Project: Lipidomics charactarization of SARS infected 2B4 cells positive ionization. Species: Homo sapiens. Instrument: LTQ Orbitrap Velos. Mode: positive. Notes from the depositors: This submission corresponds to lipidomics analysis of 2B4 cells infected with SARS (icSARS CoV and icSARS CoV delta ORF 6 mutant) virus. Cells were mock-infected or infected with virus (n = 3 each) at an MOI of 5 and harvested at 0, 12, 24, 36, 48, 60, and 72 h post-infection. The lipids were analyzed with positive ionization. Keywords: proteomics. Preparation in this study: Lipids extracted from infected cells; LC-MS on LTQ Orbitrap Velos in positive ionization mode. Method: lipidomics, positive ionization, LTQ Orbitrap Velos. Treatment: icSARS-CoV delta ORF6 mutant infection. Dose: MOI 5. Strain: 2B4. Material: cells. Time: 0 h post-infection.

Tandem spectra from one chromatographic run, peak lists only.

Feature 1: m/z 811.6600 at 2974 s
# major
184.0470 751.5809 752.5895
# moderate
627.5876 628.6111 793.7061
# minor
184.9334 753.5950

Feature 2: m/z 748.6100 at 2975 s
# major
184.0104 364.2400
# moderate
185.0130 385.2544
# minor
186.0015 730.5439

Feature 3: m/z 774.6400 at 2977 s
# major
184.0150 731.5214
# moderate
185.0182
# minor
186.0211 390.2530 633.5361

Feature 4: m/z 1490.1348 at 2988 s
# major
718.6215 744.6843 746.6547 758.7339 760.7808 772.6962
# moderate
732.7600 745.8151 788.8253 1431.1593
# minor
720.7262 730.6906 747.5967 770.7242 784.8013 786.7333 787.7232 798.6863 913.5988 929.8988 943.4958 972.7510

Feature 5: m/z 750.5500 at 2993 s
# major
364.2452 387.2966 390.2635 392.3032 732.5923
# moderate
361.2531 609.5536 707.5529
# minor
184.0004 359.2687 365.1984

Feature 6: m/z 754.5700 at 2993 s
# major
613.5820
# moderate
392.3115 393.3095 394.3143
# minor
362.2755 736.6007

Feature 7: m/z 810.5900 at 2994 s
# major
751.5779
# moderate
184.0041 627.5626

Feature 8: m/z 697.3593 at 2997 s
# major
323.3081 680.2866
# moderate
305.3018 340.0034

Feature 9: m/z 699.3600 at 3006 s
# major
323.2944 682.2633
# moderate
305.3250 324.3022 325.3061 342.0187
# minor
306.2885 340.0414

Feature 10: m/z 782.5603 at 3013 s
# major
183.9952 641.6111 723.5295
# moderate
640.6332
# minor
599.5555 627.5509 639.6302 722.6951

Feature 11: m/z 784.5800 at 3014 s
# major
184.0070 725.5336
# moderate
601.5369 643.6055 724.5209
# minor
629.5770

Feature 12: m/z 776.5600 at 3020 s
# major
385.2688 392.3071
# moderate
184.0261 390.2804 758.6148
# minor
184.9978 387.2966 591.5923 635.5842 733.5429

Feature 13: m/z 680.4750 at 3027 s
# major
311.2686 624.4214 662.5176
# moderate
537.4963 568.4181 623.7092 663.4708
# minor
184.0799 185.0970 323.3763 539.6005

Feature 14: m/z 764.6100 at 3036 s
# major
184.0071
# moderate
185.0071 186.0003
# minor
378.2238 623.5156

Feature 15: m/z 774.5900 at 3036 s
# major
184.0355 633.6196
# moderate
185.0271 731.5360
# minor
390.2724 632.6472

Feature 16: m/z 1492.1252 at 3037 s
# major
732.6115 746.6547 760.6372
# moderate
605.6061 704.5532 720.5771 734.7424 747.6702 758.6782 772.7401 774.6937 788.7190 789.7706 971.8552 1433.2167
# minor
703.6431 706.6838 718.7461 745.8618 915.7551 929.7905 972.7994

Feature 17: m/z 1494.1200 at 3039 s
# major
706.5852 732.6893 734.6171 748.6635 760.6342 762.6669 788.7072
# moderate
720.6408 733.6588 746.7310 747.6870 761.6702 774.6278 776.7128 802.7327 971.7847 1435.1421
# minor
735.6554 917.6862 943.6797 945.7843 972.9031

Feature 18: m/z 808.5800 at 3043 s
# major
184.0100 749.5500
# moderate
667.5680
# minor
625.5425

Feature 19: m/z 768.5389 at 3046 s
# major
627.5731
# moderate
184.0193 725.5564
# minor
709.5516

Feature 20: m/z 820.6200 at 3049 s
# major
184.0216 679.6194 761.6178
# minor
552.4696

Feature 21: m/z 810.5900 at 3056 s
# major
184.0448 751.5825
# moderate
627.5908
# minor
184.9201 625.6521 655.6344 669.6935 750.5912

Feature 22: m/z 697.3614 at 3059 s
# major
323.3023 680.2996
# moderate
305.2941 340.0156

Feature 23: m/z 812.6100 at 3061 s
# major
184.0207 627.5750
# moderate
752.5705 753.5679
# minor
184.9873 628.5528 794.7245

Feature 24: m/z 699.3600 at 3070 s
# major
323.2684 325.3032 682.3168
# moderate
324.3668 341.9635 643.5527 681.4277
# minor
280.3293 281.3401 294.2764 305.3217 306.3602 307.3838 340.0970 341.0343

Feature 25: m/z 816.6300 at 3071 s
# major
184.0052 631.5959
# moderate
185.0024 757.5638
# minor
185.9947 605.6942

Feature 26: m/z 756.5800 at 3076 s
# major
364.2786 392.2879 393.2968 394.2950 615.6082 738.6089
# moderate
184.0181 363.2564 365.2690 697.5336
# minor
366.2349

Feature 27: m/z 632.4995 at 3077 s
# major
503.1902 577.3999 615.4863
# moderate
293.3023 347.3495 447.1669 558.8854 559.5576 614.7094
# minor
265.2692 267.2232 291.3091 341.2468 342.3527 348.3703 349.2896 391.1893 557.5215 613.8552

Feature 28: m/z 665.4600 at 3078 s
# major
609.4178
# moderate
553.3745 608.4581
# minor
552.3948

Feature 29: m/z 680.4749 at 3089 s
# major
624.4969 662.4987
# moderate
184.0475 311.3373 623.4874 663.4998
# minor
185.0328 495.4686 539.6202 568.4787 671.8616

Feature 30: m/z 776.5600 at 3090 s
# major
184.0094 385.2843 392.2746
# moderate
390.2860 733.5422 758.5770
# minor
184.9725 387.2959 393.0079 591.5695 635.5821

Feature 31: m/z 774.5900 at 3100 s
# major
184.0289
# moderate
633.6156 731.5468
# minor
185.0087 390.2721

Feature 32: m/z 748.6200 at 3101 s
# major
184.0084 364.2543 607.5880
# moderate
184.9796 385.2472 606.6208
# minor
186.0025 605.5858 730.5071

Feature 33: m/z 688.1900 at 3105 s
# major
149.0437 225.0412 343.0129 357.0648 359.0284 360.0260 361.0231 362.0232 363.0206
# moderate
151.0406 221.0818 223.0788 227.0365 239.0935 287.0043 341.0151 342.0150 344.0131 345.0108 355.0663 358.0642 431.0841

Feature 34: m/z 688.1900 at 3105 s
# major
431.0856 432.0804 433.1039
# moderate
343.0009 357.0462 358.0781 429.0775 430.0974
# minor
341.0057 341.9814 343.9965 345.0047 355.1347 356.0521 359.0413 671.2068

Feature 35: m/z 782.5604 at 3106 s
# major
183.9904 641.5994 723.5414
# moderate
393.2808 599.5233 627.5448
# minor
390.3045 392.2777 394.2792 640.6112 722.6995 764.6266

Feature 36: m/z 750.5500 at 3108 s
# major
364.2505 387.2916 390.2620 392.2737
# moderate
361.2637 609.5608 732.5428
# minor
183.9993 359.2526 365.2351 707.5975

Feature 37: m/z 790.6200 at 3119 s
# major
184.0005
# moderate
184.9811 605.5703
# minor
185.9945 649.5515

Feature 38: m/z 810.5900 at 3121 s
# major
184.0207 751.5702
# moderate
625.5651 627.5858 669.5947 750.6123
# minor
185.0128 655.6324

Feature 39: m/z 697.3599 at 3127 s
# major
323.2509 641.4606 680.2551
# moderate
305.2926 339.9596
# minor
679.0076

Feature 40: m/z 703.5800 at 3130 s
# major
184.0424 364.2496 365.2393
# moderate
339.2661 340.2819 685.5889
# minor
647.4789

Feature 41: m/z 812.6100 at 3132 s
# major
184.0155 627.5760
# moderate
752.5520 753.5589
# minor
185.0027 628.6001

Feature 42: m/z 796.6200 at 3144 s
# major
184.0501 655.6071
# moderate
736.5972 737.5959
# minor
185.0182

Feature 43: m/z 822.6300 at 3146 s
# major
184.0025 681.6061
# moderate
763.5825
# minor
184.9074 762.5519

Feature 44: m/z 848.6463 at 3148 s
# major
184.0275 707.6476
# minor
663.6797 788.6254 789.5946

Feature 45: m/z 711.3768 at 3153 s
# major
337.3295 694.3785
# moderate
319.2990 339.9861 655.5206 693.6730

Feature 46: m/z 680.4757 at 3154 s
# major
624.4432
# moderate
623.4040 662.5895
# minor
184.0304 567.4461 568.4296 663.4387

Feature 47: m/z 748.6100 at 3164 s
# major
184.0336 364.2497 607.6059
# moderate
185.0394 385.2778
# minor
186.0389 606.6273 730.5804

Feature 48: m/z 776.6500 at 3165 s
# major
184.0034 392.2598
# moderate
185.0070 385.2384
# minor
186.0024 390.2351 733.5426 758.5596

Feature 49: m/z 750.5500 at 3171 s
# major
364.2665 387.2919 390.2678 392.3024 732.5552
# moderate
184.0229 361.2562 609.5694
# minor
185.0263 359.2330 365.2635 707.5256

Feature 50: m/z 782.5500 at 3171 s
# major
641.5891 723.5083
# moderate
184.0250 392.2865 393.2798
# minor
390.2950 391.2994 394.2829 599.5201 764.6227

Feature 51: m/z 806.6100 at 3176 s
# major
392.2716 415.3056 446.3416 788.6313
# moderate
184.0273 361.2585 418.2971 420.3325 421.3085 422.3117 665.6215
# minor
385.2639 386.2557 387.2841 392.9958 747.5545

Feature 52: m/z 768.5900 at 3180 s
# major
627.5613
# moderate
184.0150 709.5483
# minor
392.2911

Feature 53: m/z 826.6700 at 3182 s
# major
184.0265 627.5634
# moderate
685.6065 783.5665 808.6807
# minor
185.0081 767.5582 784.5858

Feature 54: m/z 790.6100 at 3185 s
# major
184.0029 605.5738
# moderate
184.9950 649.5273
# minor
185.9744 731.5114 747.5302

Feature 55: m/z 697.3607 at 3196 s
# major
323.2910 641.5022 680.3425
# moderate
339.9816 585.4432 679.5175
# minor
305.2853

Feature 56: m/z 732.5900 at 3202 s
# major
184.0571 392.3101 393.3077 394.2841 591.5977 714.6187
# moderate
339.2744 340.2903 341.2801
# minor
365.2733

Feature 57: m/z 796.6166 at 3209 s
# major
184.0184 737.5937
# moderate
655.5958
# minor
736.7856

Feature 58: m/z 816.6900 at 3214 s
# major
184.0271
# moderate
185.0174 797.7478 798.7407
# minor
186.0262

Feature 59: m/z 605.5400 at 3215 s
# major
265.2223 266.2117 267.2291
# moderate
247.2044 321.2531 341.2744 530.5344 531.5404 549.4918
# minor
135.0435 149.0363 151.0688 163.1660 165.1109 248.1831 249.2172 264.2277 322.2521 323.3492 339.2747 340.2727 587.6218

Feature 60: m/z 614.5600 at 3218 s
# major
314.2650 340.2650 579.5331 597.5374
# moderate
313.2520 315.2565 339.3066 341.2731 596.4661
# minor
264.2728 265.2832 359.1031

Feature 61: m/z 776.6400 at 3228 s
# major
184.0208
# moderate
185.0045 392.2750 652.6312
# minor
186.0102 385.2854

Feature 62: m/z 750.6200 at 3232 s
# major
184.0207 185.0013 364.2696 390.2827
# moderate
186.0047 387.2943 392.2982 732.5795
# minor
359.3245 361.2828 609.5828

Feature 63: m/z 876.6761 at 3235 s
# major
184.0128 735.6700
# moderate
577.5128
# minor
603.6086 691.7409 734.6751 745.6819
